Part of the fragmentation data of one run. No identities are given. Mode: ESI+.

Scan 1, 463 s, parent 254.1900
254.190 100
214.120 18
225.151 1
95.086 1
211.135 1
109.101 1
224.144 1
210.128 1
81.070 1
237.149 1

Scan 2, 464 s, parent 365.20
365.196 100
349.165 45
303.158 43
347.186 37
301.179 33
331.190 33
331.153 31
147.080 30
107.086 29
145.101 29

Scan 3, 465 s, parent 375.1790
375.179 100
109.065 12
133.101 11
357.169 11
107.086 11
329.175 10
161.097 9
95.086 9
123.081 9
93.070 8

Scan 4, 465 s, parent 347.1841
347.183 100
329.175 26
301.179 17
283.169 16
145.101 15
199.112 13
311.164 12
143.086 12
133.101 12
197.133 12

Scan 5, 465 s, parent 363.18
363.179 100
329.173 27
345.170 23
299.164 21
285.147 20
347.187 20
171.117 17
93.070 17
107.086 16
301.180 16

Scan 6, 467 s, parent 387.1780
387.173 100
324.056 15
81.070 14
225.167 14
119.086 11
356.083 11
109.065 11
173.097 7
121.101 7
109.101 6

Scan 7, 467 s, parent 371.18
95.049 100
107.086 90
81.070 88
185.115 88
119.086 86
95.086 85
331.152 84
153.091 84
105.070 79
133.101 73

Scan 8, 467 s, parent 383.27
192.138 100
119.049 31
193.142 17
120.053 3

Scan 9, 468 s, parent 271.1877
271.188 100
271.224 24

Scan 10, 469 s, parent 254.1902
254.190 100
214.120 75

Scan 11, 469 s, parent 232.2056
232.206 100
192.138 80
119.049 40
173.096 5
215.107 4
100.076 3
145.101 2
91.054 2
109.065 2
187.112 2

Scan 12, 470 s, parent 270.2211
270.221 100

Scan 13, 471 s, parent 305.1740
305.173 100
265.142 25
287.164 24
259.170 22
157.101 21
245.154 19
145.101 19
95.085 17
107.086 15
203.106 15

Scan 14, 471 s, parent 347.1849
347.184 100
329.174 31
119.086 21
331.154 19
283.169 18
159.117 16
269.153 16
301.180 16
123.080 15
157.101 14

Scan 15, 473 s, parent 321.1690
321.168 100
111.044 32
303.158 28
115.075 25
285.148 24
119.086 21
157.102 21
305.174 21
121.101 20
303.195 20

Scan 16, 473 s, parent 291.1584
291.158 100
95.086 73
219.175 46
273.149 35
231.137 26
245.154 25
121.101 24
145.102 23
107.085 22
213.128 21

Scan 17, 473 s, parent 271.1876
271.188 100
271.223 10

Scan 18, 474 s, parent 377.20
359.186 100
315.159 98
313.178 90
361.165 90
157.102 79
95.086 71
109.065 70
343.153 68
145.101 67
299.165 66

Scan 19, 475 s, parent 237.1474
237.148 100
177.092 10
159.117 10
219.138 10
95.086 9
191.144 8
109.102 8
107.086 8
133.102 8
131.086 8

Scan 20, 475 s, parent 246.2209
246.222 100
124.087 25
187.112 2
229.122 1
159.117 1
145.101 1
229.074 1
201.128 1
105.070 1
133.101 1

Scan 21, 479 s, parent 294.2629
173.154 100
115.112 91
249.206 77
117.091 31
174.157 16
250.210 13
116.115 8
97.101 5
101.096 5
294.264 4

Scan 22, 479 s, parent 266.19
266.190 100
115.112 96
173.154 87
249.206 44
117.091 38
174.157 12
116.115 9
250.209 9
97.101 7
101.096 5

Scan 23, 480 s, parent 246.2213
246.222 100
124.087 24
187.112 2
229.123 1
148.087 1
159.118 1
201.127 1
95.086 1
173.133 1
145.101 1

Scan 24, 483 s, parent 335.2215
317.211 100
335.221 64
243.138 53
305.211 53
299.199 49
173.133 37
219.138 35
95.086 34
205.122 33
318.213 32

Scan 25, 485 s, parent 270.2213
270.221 100
109.028 1
177.091 1

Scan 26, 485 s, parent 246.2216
246.222 100
124.087 24
206.190 4
229.123 2
187.113 1
159.117 1
232.037 1
173.096 1
115.075 1
145.101 1

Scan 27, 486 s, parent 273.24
273.240 100
229.068 2
95.085 2
256.206 2
191.107 1
81.070 1
119.086 1
121.101 1
255.139 1
212.065 1

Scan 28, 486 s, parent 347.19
329.174 100
283.169 92
301.180 76
93.070 74
295.226 74
269.154 72
119.086 70
287.164 66
105.070 65
107.086 65

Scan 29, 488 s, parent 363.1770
363.178 100
329.174 19
345.170 19
257.154 18
107.086 17
347.185 17
95.086 17
149.023 17
145.101 16
271.170 16

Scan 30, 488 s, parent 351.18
351.178 100
121.101 37
119.086 35
317.175 29
289.180 29
107.086 27
159.117 27
109.065 27
335.185 25
81.070 23

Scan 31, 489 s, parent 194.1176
194.117 100
135.044 59
136.047 6
107.086 4
107.049 4
135.117 4
121.101 4
135.080 3
93.070 3
109.065 3

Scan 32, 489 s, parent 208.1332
208.133 100
84.960 81
143.997 31
102.970 16
125.986 14
149.060 6
120.981 5
139.075 4
150.066 4
107.086 3

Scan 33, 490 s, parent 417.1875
417.186 100
171.117 14
231.138 14
107.086 13
87.044 12
145.101 12
95.086 12
119.086 11
133.102 8
161.096 7

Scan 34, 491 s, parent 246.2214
246.222 100
124.087 24
206.190 12
187.112 1
229.123 1
159.117 1
148.087 1
201.128 1
173.096 1
160.113 1

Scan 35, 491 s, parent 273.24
273.240 100
95.086 1
188.107 1
191.107 1
255.139 1
187.028 1
109.101 1
145.101 1
213.128 1
107.086 1

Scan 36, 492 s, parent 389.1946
389.194 100
133.101 14
119.086 13
371.185 13
343.189 12
145.101 12
107.086 11
349.163 11
93.070 10
105.070 10

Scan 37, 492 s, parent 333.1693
333.167 100
315.158 21
119.086 20
107.085 20
145.101 17
315.195 16
199.096 16
133.101 16
213.127 16
81.070 16

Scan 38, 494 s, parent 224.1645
224.165 100
206.154 66
164.107 20
207.138 17
207.157 14
169.086 14
193.122 12
180.175 11
138.091 11
93.070 8

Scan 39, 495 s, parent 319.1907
319.189 100
301.179 53
203.107 49
145.101 42
157.102 34
95.085 33
119.086 32
109.101 31
163.112 26
107.086 26

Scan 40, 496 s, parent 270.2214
270.221 100
248.124 2
177.091 1

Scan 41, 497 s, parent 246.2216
246.222 100
124.087 23
206.190 6
229.123 1
148.087 1
187.112 1
161.120 1
201.127 1
159.117 1
161.042 1

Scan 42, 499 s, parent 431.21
431.209 100
121.101 20
123.080 19
109.065 19
95.086 18
95.050 16
119.086 16
87.044 11
93.070 11
90.977 11

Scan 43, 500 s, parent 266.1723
235.133 100
221.153 96
249.147 88
107.086 75
179.070 72
121.101 71
87.044 70
109.101 66
133.101 66
95.086 65

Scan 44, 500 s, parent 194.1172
194.118 100
135.044 55
136.047 6
107.049 5
135.117 4
135.080 4
107.086 3
121.101 3
93.070 3
163.076 3

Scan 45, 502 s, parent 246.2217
246.222 100
124.087 22
229.123 2
187.112 1
173.096 1
159.117 1
148.087 1
201.127 1
173.132 1
160.113 1

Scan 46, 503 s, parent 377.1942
377.194 100
107.086 23
119.086 18
228.159 18
109.101 18
81.070 18
123.081 17
315.158 17
359.186 17
361.165 16

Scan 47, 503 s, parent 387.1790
387.178 100
107.086 17
95.086 17
119.086 15
346.208 8
109.101 8
83.049 8
93.070 7
135.081 7
347.184 7

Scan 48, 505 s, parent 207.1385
84.960 100
143.997 34
102.970 17
125.986 16
207.138 10
120.981 5
149.060 4
162.007 3
165.114 2
121.065 2

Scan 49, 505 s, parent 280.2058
280.206 100
220.060 4
219.057 2
161.095 1
250.161 1

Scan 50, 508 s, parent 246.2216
246.222 100
124.087 24
229.123 2
187.111 1
148.087 1
201.127 1
115.075 1
229.159 1
173.096 1
215.107 1

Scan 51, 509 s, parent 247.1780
124.087 100
247.178 82
125.090 9
115.076 5
229.122 5
95.086 5
187.112 4
159.117 4
215.108 3
148.087 3

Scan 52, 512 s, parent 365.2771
365.278 100
307.271 63
126.053 59
262.214 48
240.232 34
308.274 16
263.217 10
241.236 6
127.056 3

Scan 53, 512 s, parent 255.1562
255.157 100
195.137 1

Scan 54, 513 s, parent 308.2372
308.237 100
245.153 2
276.232 1
121.101 1
273.185 1
95.086 1
159.117 1
145.101 1
119.085 1
291.158 1

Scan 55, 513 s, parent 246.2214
246.222 100
124.087 23
229.122 1
187.112 1
215.107 1
177.127 1
159.116 1
133.065 1
148.087 1
163.112 1

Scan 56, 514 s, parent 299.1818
299.182 100
111.044 1
101.060 1
240.233 1
282.221 1
135.117 1
129.055 1

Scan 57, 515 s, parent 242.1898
242.190 100
113.060 15
157.089 2
201.127 1
171.104 1
199.135 1
185.120 1
95.086 1
197.132 1
183.117 1

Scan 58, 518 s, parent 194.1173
194.118 100
135.044 57
136.047 6
107.049 5
121.101 4
177.127 4
135.117 3
107.085 3
159.117 3
93.070 3

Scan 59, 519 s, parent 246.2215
246.222 100
124.087 22
187.112 2
229.122 2
215.107 2
201.128 1
148.087 1
159.117 1
169.101 1
163.112 1

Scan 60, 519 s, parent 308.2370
308.237 100
123.081 1
81.070 1
291.158 1
107.086 1
95.085 1
119.086 1
145.101 1
231.138 1
161.096 1

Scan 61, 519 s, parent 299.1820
299.182 100
299.254 13

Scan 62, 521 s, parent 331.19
331.187 100
95.085 25
81.070 22
277.215 21
133.100 20
119.085 20
313.177 20
145.101 20
107.085 18
314.282 17

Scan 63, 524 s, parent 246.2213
246.222 100
124.087 21
159.117 2
203.143 2
185.132 2
187.112 2
229.122 2
215.107 1
148.087 1
187.148 1

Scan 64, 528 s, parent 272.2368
272.237 100
254.248 22
255.251 6
100.077 3
86.061 2

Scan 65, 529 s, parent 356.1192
324.093 100
325.094 39
284.025 17
308.062 9
220.935 7
90.977 6
282.046 5
285.025 5
240.233 4
266.013 4

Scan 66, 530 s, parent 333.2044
333.204 100
217.123 73
81.070 50
249.149 50
95.086 49
315.195 44
109.101 43
107.085 41
316.201 39
121.101 38

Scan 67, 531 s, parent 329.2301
329.230 100
127.075 4
95.049 2
312.268 2
99.044 2
207.123 2
289.186 2
311.255 2
221.154 1
165.114 1

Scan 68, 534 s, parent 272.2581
254.248 100
272.259 27
255.251 25
100.076 17
86.060 8
118.086 2

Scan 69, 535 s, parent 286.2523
286.252 100
245.078 12
246.082 2
241.002 2
222.992 1
197.012 1

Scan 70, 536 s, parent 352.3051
195.013 100
173.154 56
307.247 48
186.007 46
115.112 42
223.044 38
251.075 26
117.091 21
214.039 16
352.302 15

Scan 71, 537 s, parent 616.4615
117.091 100
175.133 48
233.175 14
115.075 13
447.347 9
118.094 9
176.137 5
291.216 4
101.096 4
99.081 4

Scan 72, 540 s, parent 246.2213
246.222 100
124.087 32
229.123 1
148.087 1
187.112 1
159.117 1
173.096 1
165.114 1
145.101 1

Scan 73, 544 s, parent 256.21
171.104 100
185.120 67
95.086 66
88.076 54
196.142 44
139.075 42
239.106 42
140.079 40
109.101 40
81.070 38

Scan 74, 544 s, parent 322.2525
322.253 100
107.086 1
179.071 1
287.164 1
259.169 1
119.086 1
95.086 1
133.101 1
305.176 1
173.133 1

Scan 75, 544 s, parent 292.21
292.206 100
247.206 30
177.127 11
163.112 10
248.209 8
149.096 4
191.143 3
135.080 3
274.252 2
178.131 2

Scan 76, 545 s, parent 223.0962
149.023 100
177.055 22
150.027 12
178.058 4
93.070 3
121.101 3
95.086 3
139.075 2
165.055 2
205.159 2

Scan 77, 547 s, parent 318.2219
113.060 100
318.222 70
114.063 9
300.268 4
256.264 3
301.180 3

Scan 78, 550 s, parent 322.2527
322.253 100
251.126 1
305.173 1
109.101 1
95.086 1
259.169 1

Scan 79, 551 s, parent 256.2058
256.206 100
215.144 2
171.104 1
238.095 1
185.119 1
91.054 1
239.106 1
83.086 1
95.086 1
138.091 1

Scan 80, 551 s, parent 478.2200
112.112 100
350.306 18
113.115 7
351.308 5
109.065 4
105.070 3

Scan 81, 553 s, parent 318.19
113.060 100
114.063 8
219.175 4

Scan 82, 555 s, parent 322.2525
322.253 100
251.125 4
187.097 1
140.038 1

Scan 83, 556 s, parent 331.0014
98.984 100
176.989 12
174.992 6
270.279 5
100.988 2

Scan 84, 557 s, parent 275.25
258.221 100
257.155 97
257.266 72
81.070 68
107.085 67
95.085 66
257.191 60
173.096 60
145.101 58
133.101 56

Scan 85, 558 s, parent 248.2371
248.237 100
175.058 7
189.073 5
161.042 3
203.089 2
231.119 1
107.073 1
124.087 1
125.090 1
121.089 1

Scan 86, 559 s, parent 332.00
98.984 100
176.989 13
100.989 6

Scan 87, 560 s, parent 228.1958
95.086 100
109.101 63
175.148 60
81.070 40
83.086 39
193.159 28
97.101 27
133.101 20
119.086 20
137.096 13

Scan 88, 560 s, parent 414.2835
267.122 100
285.133 53
323.186 19
268.126 19
149.060 16
219.175 16
107.049 16
163.112 11
341.197 10
286.136 10

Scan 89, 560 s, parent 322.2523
322.253 100
251.125 5
163.112 1
187.097 1

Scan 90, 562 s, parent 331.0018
98.984 100
176.989 11
174.992 6
219.174 4
100.988 3

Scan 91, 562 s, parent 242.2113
242.211 100
95.086 31
210.185 29
81.070 21
109.101 20
175.148 15
83.086 14
93.070 11
226.081 10
225.185 9

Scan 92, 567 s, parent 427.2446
214.126 100
102.001 43
215.129 14

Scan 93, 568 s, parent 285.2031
285.204 100
109.028 3
254.248 2
268.301 1
268.264 1

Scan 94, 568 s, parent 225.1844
137.096 100
109.101 66
109.065 49
123.080 25
95.086 24
151.112 19
81.070 18
207.174 13
138.100 13
123.117 13

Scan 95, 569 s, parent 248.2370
248.237 100
147.080 2
175.058 2
119.086 1
124.087 1
193.086 1
175.075 1
121.089 1
139.112 1
107.073 1

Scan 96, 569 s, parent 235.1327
235.133 100
179.070 62
107.070 34
89.060 29
105.034 24
163.075 22
217.123 22
175.112 14
161.060 13
119.085 11

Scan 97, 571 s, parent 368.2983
368.295 100
89.060 92
133.086 66
239.149 50
350.284 31
351.277 16
177.112 12
240.153 7
327.194 6
151.097 5

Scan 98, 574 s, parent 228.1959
95.086 100
109.101 65
175.148 64
81.070 41
83.086 38
97.101 29
193.159 27
133.101 21
119.086 18
93.070 14

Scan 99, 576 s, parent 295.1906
221.117 100
85.029 85
101.023 39
175.112 33
193.122 31
139.112 25
295.190 22
239.128 22
222.121 20
203.107 14

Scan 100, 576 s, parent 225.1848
123.081 100
95.086 61
123.117 39
81.070 29
109.101 28
95.049 17
151.112 16
109.065 15
189.164 14
124.084 12

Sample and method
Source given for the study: environmental samples
Instrument: Q Exactive
Preparation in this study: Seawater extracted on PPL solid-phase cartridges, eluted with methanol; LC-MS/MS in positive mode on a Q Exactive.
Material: seawater dissolved organic matter
Method: positive mode
Extract: PPL solid-phase extraction
Study: Marine DOM Hawaii K-Bay Survey
Tags: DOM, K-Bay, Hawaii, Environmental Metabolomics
